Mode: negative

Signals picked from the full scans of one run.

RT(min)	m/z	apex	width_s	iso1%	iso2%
10.64	649.618	1.4e1	6	-	-
10.64	237.861	1.1e1	16	-	-
10.66	158.929	1.6e1	8	-	-
10.68	244.842	2.1e1	8	-	-
10.70	304.782	3.2e1	7	-	-
10.70	137.006	2.3e1	4	-	-
10.70	243.858	1.5e1	10	-	-
10.70	430.781	1.1e1	8	-	-
10.71	300.784	2.6e1	9	-	-
10.71	490.767	1.9e1	8	-	-
10.71	631.583	1.3e1	13	-	-
10.71	324.740	1.0e1	9	-	-
10.71	180.931	9.1e0	6	-	-
10.71	294.810	8.3e0	9	-	-
10.71	568.696	8.1e0	6	-	-
10.71	512.694	7.1e0	7	-	-
10.73	457.777	1.4e1	5	-	-
10.73	634.651	1.3e1	7	-	-
10.73	252.853	1.0e1	9	-	-
10.75	305.779	2.7e1	13	-	-
10.75	187.879	1.6e1	4	-	-
10.75	126.902	7.1e0	16	-	-
10.76	340.853	2.7e1	20	-	-
10.76	342.846	2.6e1	15	-	-
10.76	218.824	2.0e1	9	-	-
10.76	137.003	1.8e1	5	-	-
10.76	243.809	1.6e1	9	-	-
10.78	494.712	1.8e1	7	-	-
10.78	301.775	1.7e1	14	-	-
10.78	218.817	1.1e1	9	-	-
10.78	653.642	8.0e0	9	-	-
10.80	148.900	2.0e1	9	-	-
10.81	457.768	1.6e1	8	-	-
10.81	217.822	1.5e1	19	-	-
10.81	136.887	1.4e1	23	-	-
10.81	104.924	1.3e1	8	-	-
10.83	260.811	1.7e1	8	-	-
10.83	530.706	1.5e1	13	-	-
10.83	271.855	1.0e1	10	-	-
10.83	368.757	9.1e0	8	-	-
10.83	219.821	8.1e0	9	-	-
10.85	320.748	1.9e1	13	-	-
10.85	239.873	1.4e1	6	-	-
10.85	102.953	1.3e1	7	-	-
10.85	112.982	9.1e0	10	-	-
10.87	366.731	1.5e1	8	-	-
10.87	256.090	1.1e1	5	-	-
10.87	300.863	1.1e1	8	-	-
10.87	332.800	7.0e0	11	-	-
10.88	304.779	3.1e1	15	-	-
10.88	401.798	2.1e1	36	-	-
10.88	142.893	1.5e1	10	-	-
10.88	346.830	1.2e1	15	-	-
10.90	416.750	2.7e1	5	-	-
10.90	143.896	2.5e1	5	-	-
10.90	529.696	1.5e1	15	-	-
10.92	319.748	1.7e1	4	-	-
10.93	429.786	2.6e1	13	-	-
10.93	261.811	2.2e1	16	-	-
10.93	238.862	2.2e1	12	-	-
10.93	145.894	2.2e1	17	-	-
10.93	420.783	1.5e1	5	-	-
10.93	204.885	1.4e1	5	-	-
10.93	129.929	1.2e1	7	-	-
10.93	124.962	8.6e0	11	-	-
10.95	270.860	2.9e1	12	-	-
10.95	308.774	2.4e1	13	-	-
10.95	529.708	2.1e1	8	-	-
10.95	148.894	1.8e1	28	-	-
10.95	310.770	1.7e1	8	-	-
10.95	297.798	1.3e1	7	-	-
10.95	488.774	1.2e1	4	-	-
10.95	299.787	1.2e1	4	-	-
10.97	262.816	2.3e1	5	-	-
10.97	317.741	1.5e1	14	-	-
10.97	245.809	1.3e1	9	-	-
10.97	611.644	7.1e0	10	-	-
10.98	190.884	2.1e1	4	-	-
10.98	192.881	1.0e1	11	-	-
11.00	326.825	7.1e0	6	-	-
11.02	144.893	3.5e1	46	-	-
11.02	305.772	1.8e1	16	-	-
11.02	299.780	1.2e1	7	-	-
11.02	546.657	1.0e1	9	-	-
11.02	134.890	9.7e0	16	-	-
11.04	137.005	1.7e1	12	-	-
11.04	201.887	1.6e1	15	-	-
11.04	566.693	1.4e1	13	-	-
11.05	685.587	9.1e0	8	-	-
11.05	128.924	6.1e0	7	-	-
11.07	270.854	3.3e1	9	-	-
11.07	102.932	2.7e1	15	-	-
11.07	258.812	2.4e1	8	-	-
11.07	163.887	1.8e1	7	-	-
11.07	208.865	1.1e1	7	-	-
11.07	234.866	1.1e1	6	-	-
11.07	186.889	8.1e0	14	-	-
11.09	303.769	2.0e1	6	-	-
11.09	402.800	1.1e1	9	-	-
11.10	114.931	1.5e1	8	-	-
